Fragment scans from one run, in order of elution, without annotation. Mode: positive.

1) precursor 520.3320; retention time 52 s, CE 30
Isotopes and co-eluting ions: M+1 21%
large (above 15% of base peak): 89.0600, 210.7863, 210.8104, 338.7630, 143.0348, 212.7652, 302.7967, 215.0754, 191.1257, 83.0503, 382.9022

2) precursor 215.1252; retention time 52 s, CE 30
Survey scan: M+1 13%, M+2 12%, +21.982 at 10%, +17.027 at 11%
small (below 15%): 61.0047, 134.8507, 112.8785, 204.0636, 103.9977, 73.0903, 122.9223
large (above 15% of base peak): 215.1251

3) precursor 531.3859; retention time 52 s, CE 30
large (above 15% of base peak): 531.3871, 64.0920, 61.9871, 246.1343, 71.8807, 117.9425

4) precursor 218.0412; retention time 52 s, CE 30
large (above 15% of base peak): 151.0752, 174.1512, 123.0811, 61.9929

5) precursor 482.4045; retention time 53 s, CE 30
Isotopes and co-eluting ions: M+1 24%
large (above 15% of base peak): 89.0601, 302.7968, 133.0856, 123.0499, 359.3567

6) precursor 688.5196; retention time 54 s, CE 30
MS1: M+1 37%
large (above 15% of base peak): 133.0858, 89.0602, 302.7924, 282.9157, 335.0476, 273.9925, 345.2409, 523.1710, 597.2651, 167.0482, 90.0589, 270.2708

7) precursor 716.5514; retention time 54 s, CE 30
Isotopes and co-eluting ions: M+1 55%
large (above 15% of base peak): 89.0600, 133.0858, 542.8668, 302.7936, 108.0272, 315.3481, 321.9654

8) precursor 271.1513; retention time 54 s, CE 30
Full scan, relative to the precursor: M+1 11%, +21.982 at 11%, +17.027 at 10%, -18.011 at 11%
small (below 15%): 171.0627, 210.9446, 266.9317, 97.9309, 130.1043
large (above 15% of base peak): 271.1512, 210.9256

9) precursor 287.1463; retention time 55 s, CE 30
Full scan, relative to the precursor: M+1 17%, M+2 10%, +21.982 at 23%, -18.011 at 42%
small (below 15%): 184.1695, 229.1040, 129.0796, 177.0672, 130.9881, 213.0378, 237.1871, 176.8246, 106.9812
large (above 15% of base peak): 287.1461

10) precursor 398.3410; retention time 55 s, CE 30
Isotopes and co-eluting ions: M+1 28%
small (below 15%): 213.8241, 213.8354, 235.2046, 100.8577, 233.0149, 128.9733, 87.9737, 120.0314, 144.1337
large (above 15% of base peak): 398.3409

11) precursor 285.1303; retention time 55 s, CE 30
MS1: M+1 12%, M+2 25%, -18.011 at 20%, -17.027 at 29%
small (below 15%): 216.1694, 170.1500, 80.9482, 63.0239, 59.9811, 62.0765, 64.0574
large (above 15% of base peak): 285.1327

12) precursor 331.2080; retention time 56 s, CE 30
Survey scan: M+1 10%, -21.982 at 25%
small (below 15%): 211.0928, 211.1056, 302.7986, 62.0622, 261.7658, 65.9587, 86.9188
large (above 15% of base peak): 331.2082

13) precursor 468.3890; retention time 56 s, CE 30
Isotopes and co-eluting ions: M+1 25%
large (above 15% of base peak): 89.0599, 211.0822, 211.0999, 133.0857, 302.7863, 329.9228, 66.0340, 124.0894

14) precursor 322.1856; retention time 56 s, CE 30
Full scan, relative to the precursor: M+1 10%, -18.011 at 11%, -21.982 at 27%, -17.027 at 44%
large (above 15% of base peak): 302.7947, 157.0494, 245.2347, 215.1287, 238.8212, 278.2854

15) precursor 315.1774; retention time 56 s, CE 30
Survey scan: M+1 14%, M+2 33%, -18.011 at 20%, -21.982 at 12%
small (below 15%): 292.8264, 235.9881, 177.0341, 125.0163, 58.9137
large (above 15% of base peak): 315.1771

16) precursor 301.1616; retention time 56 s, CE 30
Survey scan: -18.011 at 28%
small (below 15%): 215.0334, 255.1554, 246.7369, 223.0730, 173.2172, 220.1102, 142.8317, 177.0255, 59.0042
large (above 15% of base peak): 301.1616

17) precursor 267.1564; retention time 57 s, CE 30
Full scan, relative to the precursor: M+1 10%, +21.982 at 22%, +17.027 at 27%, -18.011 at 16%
small (below 15%): 62.0031, 201.1663, 86.9133, 52.9610
large (above 15% of base peak): 267.1562

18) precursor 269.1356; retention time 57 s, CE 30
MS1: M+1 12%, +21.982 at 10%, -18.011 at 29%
small (below 15%): 197.1145, 53.0016, 60.0570
large (above 15% of base peak): 269.1354, 212.9754, 169.0468

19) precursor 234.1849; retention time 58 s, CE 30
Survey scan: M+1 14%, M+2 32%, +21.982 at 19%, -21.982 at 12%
small (below 15%): 214.2313, 217.1073, 188.0912, 97.9841, 96.0663, 61.9910
large (above 15% of base peak): 234.1847

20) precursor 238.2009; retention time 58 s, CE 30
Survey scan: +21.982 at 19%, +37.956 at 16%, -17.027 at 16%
large (above 15% of base peak): 214.1210, 59.0497, 75.9226, 214.1368, 112.8902, 125.9384, 225.9604

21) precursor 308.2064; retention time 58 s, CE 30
small (below 15%): 148.1425, 168.9795, 94.1179
large (above 15% of base peak): 263.2001, 157.0491, 101.0599, 212.7582, 302.7928, 203.0909, 233.7991

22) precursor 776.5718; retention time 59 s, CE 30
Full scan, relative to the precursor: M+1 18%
large (above 15% of base peak): 89.0600, 133.0855, 302.7960, 475.6585, 392.3051, 753.4257, 335.7533, 752.3879, 730.8024

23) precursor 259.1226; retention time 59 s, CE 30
small (below 15%): 199.0940, 118.1338, 70.0681, 216.1769, 233.1447
large (above 15% of base peak): 259.1234, 213.1533

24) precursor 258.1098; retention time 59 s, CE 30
small (below 15%): 258.1095, 66.9199, 195.1382, 63.0427, 77.9980, 74.0059, 90.9310
large (above 15% of base peak): 104.1072, 211.8498

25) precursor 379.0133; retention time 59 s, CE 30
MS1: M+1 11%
large (above 15% of base peak): 302.7883, 149.0181, 225.8370, 219.0759

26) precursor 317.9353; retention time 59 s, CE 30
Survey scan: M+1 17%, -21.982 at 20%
large (above 15% of base peak): 137.1379, 222.8873, 62.9590

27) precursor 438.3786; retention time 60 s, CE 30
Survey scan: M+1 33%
large (above 15% of base peak): 215.2488, 133.0857, 89.0600, 302.7886, 370.0808, 215.2317, 410.9021, 227.9694, 282.1689, 55.9039

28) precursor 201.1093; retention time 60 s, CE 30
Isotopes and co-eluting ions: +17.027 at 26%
small (below 15%): 178.0114, 76.9099, 166.0349, 161.8588, 151.0749, 141.0902
large (above 15% of base peak): 201.1094

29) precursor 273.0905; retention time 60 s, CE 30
small (below 15%): 213.2569
large (above 15% of base peak): 273.0906, 213.1091, 213.2438

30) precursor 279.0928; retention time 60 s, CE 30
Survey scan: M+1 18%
small (below 15%): 213.2367, 59.0498, 137.1788, 262.9649, 118.1609, 65.9272, 87.0447, 87.0808, 213.2554, 126.0825, 100.9157, 59.0723
large (above 15% of base peak): 279.0930

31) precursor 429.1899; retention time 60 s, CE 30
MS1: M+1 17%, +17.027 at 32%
small (below 15%): 305.2411, 158.0748
large (above 15% of base peak): 133.0646, 119.0855, 215.0698, 300.2873

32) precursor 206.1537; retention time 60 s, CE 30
small (below 15%): 188.1068, 146.0957, 166.1409
large (above 15% of base peak): 206.1535

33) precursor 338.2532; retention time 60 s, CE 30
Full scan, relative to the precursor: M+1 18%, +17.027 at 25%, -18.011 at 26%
large (above 15% of base peak): 101.0599, 302.7863, 171.1378, 216.8917, 283.1695, 62.0819, 122.8808, 333.8696, 219.8143, 69.0459

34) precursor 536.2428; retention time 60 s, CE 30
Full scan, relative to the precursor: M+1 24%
large (above 15% of base peak): 213.0909, 302.7953, 225.0909, 105.1112, 64.9656, 96.9657

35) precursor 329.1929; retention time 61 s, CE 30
small (below 15%): 52.0360, 90.0662
large (above 15% of base peak): 329.1933, 212.7810, 302.7923, 98.9845, 212.7931, 257.3097, 77.0108

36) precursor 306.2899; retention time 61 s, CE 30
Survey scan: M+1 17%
small (below 15%): 74.0970, 204.7595, 142.8243, 302.7872, 223.0352, 62.0030, 200.0303, 83.0240
large (above 15% of base peak): 306.2897

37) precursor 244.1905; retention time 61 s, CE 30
large (above 15% of base peak): 138.0911, 226.1800, 107.0493, 74.0969, 213.9800, 54.0403, 69.9435, 170.1891, 58.9025, 85.0135

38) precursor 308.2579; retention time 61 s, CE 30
small (below 15%): 302.7951, 109.9193, 70.0882, 67.0937, 74.9927, 127.1226, 203.0919, 75.8795
large (above 15% of base peak): 263.1997, 157.0494, 101.0599, 215.1734, 215.1836

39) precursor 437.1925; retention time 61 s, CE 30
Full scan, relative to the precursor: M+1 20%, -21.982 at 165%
small (below 15%): 211.3207, 214.5935, 302.7931, 211.2988, 214.5826, 214.6044, 73.6541, 121.1878, 267.4759, 58.7505, 154.1239, 59.5767, 260.4381
large (above 15% of base peak): 437.1925

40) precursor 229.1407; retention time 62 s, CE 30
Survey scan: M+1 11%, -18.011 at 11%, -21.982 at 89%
small (below 15%): 109.1015, 176.1516, 97.1014, 110.0507, 150.1349, 123.1236, 105.9093, 60.9049
large (above 15% of base peak): 229.1407

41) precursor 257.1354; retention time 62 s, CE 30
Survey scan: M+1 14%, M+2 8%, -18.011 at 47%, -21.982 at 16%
small (below 15%): 62.0515, 220.7783, 126.8333, 57.9148, 203.1743
large (above 15% of base peak): 257.1354

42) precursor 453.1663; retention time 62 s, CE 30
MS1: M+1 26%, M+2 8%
small (below 15%): 449.7220, 270.1388, 399.0777, 329.7419
large (above 15% of base peak): 211.0615, 302.7925, 211.0737, 257.8808, 211.0813, 211.2499, 175.1423

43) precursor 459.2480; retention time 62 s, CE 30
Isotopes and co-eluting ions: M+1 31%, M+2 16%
large (above 15% of base peak): 119.0856, 214.8149, 212.2448, 385.2919, 84.0988, 61.9867, 197.9309, 63.0705, 377.6703

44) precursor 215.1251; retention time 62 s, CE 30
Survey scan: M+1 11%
small (below 15%): 210.7830, 210.7701, 192.0266, 83.9328, 62.0802
large (above 15% of base peak): 215.1250

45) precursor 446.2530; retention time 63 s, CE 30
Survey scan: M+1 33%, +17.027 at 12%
small (below 15%): 62.0121, 131.0843, 195.0364, 146.9112, 393.3065, 133.9062
large (above 15% of base peak): 119.0856, 212.9068, 135.0801, 212.8944, 302.7947

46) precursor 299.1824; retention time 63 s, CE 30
small (below 15%): 225.0731, 287.9215, 82.0814, 220.9190, 133.9888, 91.9699, 263.2201, 218.8602, 112.0851, 294.7321
large (above 15% of base peak): 299.1822, 211.0573, 214.9465, 271.0779

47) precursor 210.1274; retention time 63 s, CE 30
small (below 15%): 59.0497, 87.0444, 117.0912, 149.0480
large (above 15% of base peak): 210.1273

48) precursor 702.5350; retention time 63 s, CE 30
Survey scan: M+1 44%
large (above 15% of base peak): 89.0601, 133.0856, 302.7891, 487.2793, 91.9696, 68.0016, 313.2414, 333.2814, 337.1360, 413.2003, 472.1998, 228.9419, 335.3509, 171.9294

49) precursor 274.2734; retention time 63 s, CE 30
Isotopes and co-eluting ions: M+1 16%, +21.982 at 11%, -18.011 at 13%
small (below 15%): 210.7588, 210.7820, 256.2626, 62.0809, 113.9968
large (above 15% of base peak): 274.2733, 210.7702

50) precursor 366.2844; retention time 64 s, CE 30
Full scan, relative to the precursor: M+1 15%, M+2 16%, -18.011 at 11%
large (above 15% of base peak): 211.9906, 302.7870, 211.9737, 172.7930, 65.9914, 146.9073, 117.1521, 231.7748, 69.9526

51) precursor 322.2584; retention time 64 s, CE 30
small (below 15%): 210.8536, 62.0764, 144.8528, 206.1584, 217.1291, 230.7433, 234.2395
large (above 15% of base peak): 210.8418, 302.7929, 157.0490

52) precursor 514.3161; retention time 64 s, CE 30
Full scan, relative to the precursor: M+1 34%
small (below 15%): 193.0707, 210.8674, 324.7408, 113.0908, 63.0800, 395.2141, 210.8082, 70.9029, 54.0679
large (above 15% of base peak): 100.1122, 210.8229, 210.8404, 210.8539, 302.7871

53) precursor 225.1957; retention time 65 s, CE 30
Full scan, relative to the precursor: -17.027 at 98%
small (below 15%): 207.1365, 175.9492
large (above 15% of base peak): 225.1955, 212.2678, 100.1123

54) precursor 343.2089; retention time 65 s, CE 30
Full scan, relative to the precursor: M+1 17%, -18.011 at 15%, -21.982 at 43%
small (below 15%): 221.1330, 212.2379, 65.9945, 175.8318, 106.9397, 151.0689
large (above 15% of base peak): 343.2082, 212.2533, 212.2697

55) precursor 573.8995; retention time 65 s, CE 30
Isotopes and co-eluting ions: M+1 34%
large (above 15% of base peak): 302.7866, 51.0454, 85.0870, 521.0898, 143.1613, 165.0666, 88.0257, 120.0525, 83.1159

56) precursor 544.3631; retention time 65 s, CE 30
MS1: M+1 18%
small (below 15%): 60.0295, 290.0295, 56.9994
large (above 15% of base peak): 130.1589, 302.7929, 62.0240, 244.1029, 376.6647, 395.9496, 196.1419, 313.7935

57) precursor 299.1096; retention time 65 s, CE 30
large (above 15% of base peak): 299.1080, 292.1553, 54.0351, 56.0449, 126.0644

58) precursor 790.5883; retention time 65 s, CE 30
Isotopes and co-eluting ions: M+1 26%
large (above 15% of base peak): 210.8584, 210.8456, 89.0600, 210.8371, 302.7970, 133.0855, 743.6633, 630.3688, 302.7805, 410.8933, 424.6523, 483.5797, 223.2297, 581.8105

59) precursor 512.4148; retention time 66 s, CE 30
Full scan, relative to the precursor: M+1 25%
large (above 15% of base peak): 212.2364, 133.0856, 89.0600, 302.7977, 212.2171, 212.2481, 459.7429, 509.8169, 180.8083, 177.8212, 437.4362, 200.9279, 171.8665, 233.0019

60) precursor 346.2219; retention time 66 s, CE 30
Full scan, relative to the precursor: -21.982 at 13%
small (below 15%): 241.1807
large (above 15% of base peak): 210.9387, 302.7878, 210.9245, 210.9485

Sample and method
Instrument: Thermo Q Exactive HF-X Orbitrap
Sample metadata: run type: pooled QC; method: data-dependent MS2, positive mode; chromatography: Reversed phase; Thermo Accucore C30 (150 x 2.1mm,2.6um); material: Hep3B Cells
Dataset: Hep3B PNPLA3 wild type and PNPLA3(I148M) lipidomics
Accession: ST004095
